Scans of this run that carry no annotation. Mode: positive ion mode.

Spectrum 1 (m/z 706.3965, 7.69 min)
706.3949	100
593.3098	42
343.2213	31
348.2843	22
619.2984	22
594.3168	18
573.2488	16
317.1736	14
547.2720	14
620.2987	14

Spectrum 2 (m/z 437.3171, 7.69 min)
317.1755	100
335.1880	43
279.2283	29
323.1920	27
318.1763	19
280.2367	16
336.1955	12
324.1924	11
243.2061	10
145.0994	9

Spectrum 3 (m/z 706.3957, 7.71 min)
706.3965	100
593.3137	77
546.2599	28
594.3175	23
547.2732	22
619.2844	20
343.2263	19
382.2769	18
548.2742	16
323.1973	16

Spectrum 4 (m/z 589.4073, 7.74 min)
589.4070	100
371.2984	88
285.1754	57
380.3069	44
267.1609	38
303.1860	35
273.1807	28
380.8113	24
362.7975	23
371.7988	21

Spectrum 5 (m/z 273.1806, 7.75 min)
273.1820	100
230.2206	66
248.2296	22
229.2141	11
95.0844	11
231.2140	9
212.2101	9
267.1622	9
207.1849	8
121.1037	7

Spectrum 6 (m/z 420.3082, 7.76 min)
420.3076	100
199.1501	7
208.1274	7
321.1996	7
229.1245	7
151.0183	6
257.1364	6
342.1708	6
371.8083	6
126.0104	6

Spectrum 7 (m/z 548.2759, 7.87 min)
548.2726	100
545.3629	8
293.2025	6
546.3679	4
277.1742	3
274.9487	3
226.9506	3
545.3998	2
311.1138	2
355.1763	2

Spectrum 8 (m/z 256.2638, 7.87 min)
256.2628	100
168.9187	8
107.9663	7
201.1739	7
208.1812	7
95.0821	6
107.0871	6
156.1380	6
240.2610	6
246.1395	5

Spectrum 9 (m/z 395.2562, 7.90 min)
395.2570	100
393.2404	7
366.0391	7
285.1709	7
123.1114	6
301.1829	6
254.1288	6
357.2845	6
352.1790	6
312.1861	5

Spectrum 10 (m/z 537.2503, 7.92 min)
537.2502	100
534.3369	13
535.2343	11
482.2512	9
509.2427	9
435.2166	9
450.1938	8
377.1426	8
510.2535	7
402.0618	7

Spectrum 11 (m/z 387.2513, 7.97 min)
258.1594	100
387.2510	62
299.1621	61
217.1197	60
218.1242	24
259.1623	21
300.1650	19
369.2369	18
275.1657	12
191.1039	10

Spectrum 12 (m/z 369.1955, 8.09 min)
369.1958	100
263.1318	30
281.1420	19
367.1989	11
367.2794	10
295.1552	10
236.1360	9
133.1024	8
337.1707	7
326.2202	7

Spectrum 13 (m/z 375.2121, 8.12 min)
307.2232	100
308.2260	25
373.2148	15
373.2674	10
329.7780	9
366.2598	9
296.2809	8
302.2787	8
375.2117	7
109.1049	7

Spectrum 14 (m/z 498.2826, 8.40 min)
498.2819	100
226.9494	21
496.5734	11
495.5381	9
297.1336	7
419.3014	7
464.8620	7
220.0977	6
98.9417	6
325.6875	6

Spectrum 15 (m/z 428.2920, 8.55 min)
428.2912	100
226.9520	32
365.8210	12
229.0692	12
249.0770	10
362.0394	10
285.1011	9
392.1606	9
209.0176	8
284.1963	7

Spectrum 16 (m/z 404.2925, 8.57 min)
404.2910	100
307.2296	15
179.9791	7
122.1019	6
226.9476	6
327.2343	6
384.1656	6
386.3455	5
191.0710	5
133.0977	5

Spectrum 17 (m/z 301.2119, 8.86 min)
301.2107	100
258.2501	38
257.2467	18
239.2347	9
240.2373	9
276.2596	5
259.2518	5
124.1201	4
241.2442	4
109.0973	3

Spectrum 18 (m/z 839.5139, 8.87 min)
839.5099	100
497.3109	34
681.4232	32
695.4319	24
679.4352	20
301.2100	19
721.4468	15
570.3236	14
682.4193	13
821.5024	12

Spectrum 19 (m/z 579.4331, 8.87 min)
301.2096	100
579.4312	98
302.2110	21
342.2386	5
397.2176	4
509.3074	4
379.9946	3
449.7320	3

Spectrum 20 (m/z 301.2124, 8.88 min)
301.2118	100
258.2516	25
257.2476	10
240.2398	8
276.2614	4
259.2542	3
239.2368	3
275.2578	2
103.0763	1
95.0842	1

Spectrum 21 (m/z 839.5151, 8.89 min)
839.5071	100
721.4510	34
497.3056	27
681.4123	19
735.4651	16
723.4577	15
695.4357	14
301.0888	13
498.3172	13
837.5573	12

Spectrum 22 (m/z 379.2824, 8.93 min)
379.2840	100
313.2053	26
301.2131	21
331.2145	20
295.1934	8
341.1996	7
203.1047	5
314.2101	5
302.2131	4
320.1350	4

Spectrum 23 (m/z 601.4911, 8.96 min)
601.4912	100
131.9890	6
545.3607	6
599.5120	6
269.9626	5
494.1834	5
128.9496	5
145.1020	5
249.1439	5
340.9236	5

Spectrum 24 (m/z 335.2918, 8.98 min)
335.2920	100
285.7287	10
276.2232	10
295.1877	10
313.2040	10
161.1390	9
263.2061	8
294.2320	8
303.7369	8
312.2340	8

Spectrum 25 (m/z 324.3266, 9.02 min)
324.3267	100
153.1288	9
322.1960	8
184.1689	8
156.1408	8
284.3026	8
300.2510	8
322.2460	8
201.1772	7
157.1322	7

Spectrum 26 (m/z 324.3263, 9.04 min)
324.3270	100
265.2545	21
209.1883	12
283.2630	12
157.1175	9
192.1792	9
285.2907	9
162.1390	8
254.2689	8
181.1592	8

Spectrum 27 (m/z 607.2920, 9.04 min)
607.2935	100
535.2737	20
533.2568	19
534.2581	12
536.2703	8
447.2180	6
461.2348	6
327.2260	5
605.4542	5
507.2763	4

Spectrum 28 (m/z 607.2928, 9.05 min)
607.2930	100
535.2688	11
533.2561	11
327.2265	6
534.2568	6
461.2298	3
536.2755	3
519.2506	2
460.2260	2
550.2567	2

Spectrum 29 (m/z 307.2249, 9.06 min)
307.2236	100
305.1756	33
305.2441	12
170.1164	11
305.3180	10
167.0464	9
221.1510	9
209.0903	9
194.1902	8
305.2902	8

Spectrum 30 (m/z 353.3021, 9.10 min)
353.3022	100
331.3069	11
313.2944	10
279.1930	8
131.0849	7
305.1264	7
139.0832	7
288.9307	6
315.2353	6
155.1178	6

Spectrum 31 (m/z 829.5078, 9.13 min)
829.5081	100
591.3090	17
519.2931	15
226.9530	12
743.4351	10
520.3032	10
505.2419	10
783.4529	9
765.3800	8
123.0871	8

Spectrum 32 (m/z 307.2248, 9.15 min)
307.2244	100
305.1713	19
180.0992	3
213.8884	3
244.1326	3
280.0876	3
152.9486	3
273.1924	3
264.1204	3
205.1397	3

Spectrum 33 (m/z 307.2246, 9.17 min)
307.2241	100
305.2534	11
305.1564	7
287.1697	5
159.1112	4
241.9943	4
283.8605	4
248.1478	4
268.3059	4
272.8763	4

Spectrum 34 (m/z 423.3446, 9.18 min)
423.3419	100
288.9176	14
295.1936	13
331.2059	10
220.9310	9
98.9753	9
314.2119	9
412.1549	9
360.8470	8
267.2083	8

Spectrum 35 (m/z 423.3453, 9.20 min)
423.3444	100
288.9210	13
216.9233	11
313.2051	7
420.4401	6
295.7014	5
421.7872	5
376.2098	5
407.3771	5
389.7560	5

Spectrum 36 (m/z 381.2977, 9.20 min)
381.3001	100
109.1004	17
295.1951	16
313.2083	14
107.9662	12
197.0231	12
337.8460	11
311.0995	11
334.1576	11
365.3338	11

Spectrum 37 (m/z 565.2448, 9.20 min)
565.2421	100
504.2399	23
503.2374	22
522.2530	20
228.9572	16
521.2548	14
405.2009	14
508.2033	13
488.2208	13
421.2319	12

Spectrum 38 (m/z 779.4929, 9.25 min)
779.4918	100
541.3004	17
373.1151	13
611.3774	12
469.2744	12
185.0428	12
761.4724	11
612.3889	11
301.0905	9
470.2743	9

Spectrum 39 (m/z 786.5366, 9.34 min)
786.5318	100
610.5024	19
611.5140	12
612.5140	6
652.5192	5
674.8414	5
199.1774	5
381.1948	5
397.1982	5
639.8039	5

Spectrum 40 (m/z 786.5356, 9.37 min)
786.5332	100
610.5003	33
611.4996	16
752.4819	8
612.5048	7
226.9499	7
643.2623	4
447.9195	4
305.8981	4
566.8021	4

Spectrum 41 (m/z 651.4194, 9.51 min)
651.4193	100
370.1854	15
649.5039	12
226.9515	10
243.9409	9
79.0324	9
648.9207	9
447.3107	8
431.9045	8
237.1408	8

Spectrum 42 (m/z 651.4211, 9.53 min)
651.4207	100
226.9489	14
372.1757	12
370.1922	11
649.4352	11
507.3476	10
477.2776	10
398.6993	9
648.2597	9
362.9317	8

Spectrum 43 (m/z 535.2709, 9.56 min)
535.2654	100
435.2482	20
533.2964	17
436.2551	14
447.2229	13
508.2870	13
264.9547	11
533.2454	11
507.2629	10
505.2985	10

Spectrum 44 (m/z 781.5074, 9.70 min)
781.5068	100
602.5362	57
603.5386	37
779.5654	29
778.5680	22
282.2808	21
693.4174	18
469.2727	15
265.2585	13
541.3016	12

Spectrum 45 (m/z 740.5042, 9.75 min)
740.4982	100
651.4907	32
592.4575	21
348.2531	17
723.4719	16
652.4927	16
407.2856	13
171.0366	13
267.1922	13
564.4604	11

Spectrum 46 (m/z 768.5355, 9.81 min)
768.5308	100
679.5242	40
226.9502	34
592.4916	28
680.5211	22
751.5021	22
752.5106	18
638.4930	16
566.8843	14
765.4984	12

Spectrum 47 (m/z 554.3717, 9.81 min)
554.3672	100
551.8945	18
551.3769	10
357.2571	7
551.9272	7
543.8817	7
317.2023	7
334.1795	7
408.7603	6
523.7916	6

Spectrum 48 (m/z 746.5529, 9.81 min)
746.5518	100
728.5400	50
276.2307	28
424.2750	24
149.0544	19
277.2376	18
442.2758	17
352.2792	16
402.3034	16
266.2476	15

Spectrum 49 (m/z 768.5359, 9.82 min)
768.5328	100
679.5203	9
752.5111	7
498.9000	6
680.5268	6
430.9126	6
638.4908	6
681.5341	5
751.5108	4
592.4895	4

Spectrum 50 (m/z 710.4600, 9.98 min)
710.4590	100
454.2563	16
708.4556	9
422.8685	8
420.9267	8
226.9486	8
444.7797	8
465.2287	8
145.0948	7
176.0733	7

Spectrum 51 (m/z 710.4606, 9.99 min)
710.4594	100
454.2592	7
455.2593	7
226.9494	6
707.4947	6
667.3408	5
378.3331	5
382.3116	5
363.3024	5
438.1761	5

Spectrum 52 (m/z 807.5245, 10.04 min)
807.5215	100
373.1124	21
789.5125	17
497.3096	15
301.0882	14
790.5296	11
385.1862	11
672.4081	9
639.4017	7
640.4152	7

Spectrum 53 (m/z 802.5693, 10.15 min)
761.4757	100
681.4140	84
497.3033	36
721.4410	33
800.5413	33
158.9649	27
569.3215	24
313.2747	22
413.2609	21
226.9499	18

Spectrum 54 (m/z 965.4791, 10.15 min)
495.2972	100
494.5641	29
226.9525	23
537.3095	20
496.3097	19
430.9074	15
495.4779	14
876.3777	13
432.8287	12
420.3774	11

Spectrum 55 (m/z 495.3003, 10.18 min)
495.2970	100
226.9519	15
362.9274	6
210.1119	2
265.0586	2
490.4973	2
360.3250	2
348.1065	2
189.1576	2
344.7282	2

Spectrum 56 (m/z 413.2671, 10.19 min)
413.2640	100
411.4685	22
410.4677	19
109.1231	11
117.0503	11
367.1918	11
109.0999	11
161.1358	10
158.9604	9
374.1735	9

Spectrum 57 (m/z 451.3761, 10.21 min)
451.3730	100
190.1475	9
337.8533	8
299.0271	7
383.0075	7
389.0373	6
449.4789	5
385.1880	5
430.2578	5
413.2647	4

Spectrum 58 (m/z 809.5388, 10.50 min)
809.5309	100
721.4468	25
807.5147	19
226.9524	19
498.3091	13
247.1264	12
497.2996	12
722.4435	10
301.0876	10
569.3210	10

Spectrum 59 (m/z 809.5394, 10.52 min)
809.5333	100
226.9514	36
497.3083	27
721.4467	22
362.9229	18
430.9072	17
569.3239	17
301.0934	16
723.4506	15
807.5357	15

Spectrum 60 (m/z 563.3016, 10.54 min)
563.2993	100
362.9215	14
435.2516	11
536.2807	11
535.2972	10
430.9109	10
226.9496	10
447.2139	8
534.2618	8
436.2550	7

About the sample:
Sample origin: Cyanobacteria
Mass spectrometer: maXis
Preparation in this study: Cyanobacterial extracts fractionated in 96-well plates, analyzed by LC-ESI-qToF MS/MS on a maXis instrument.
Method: LC-ESI-qToF MS/MS, maXis
Title: Cyanobacteria
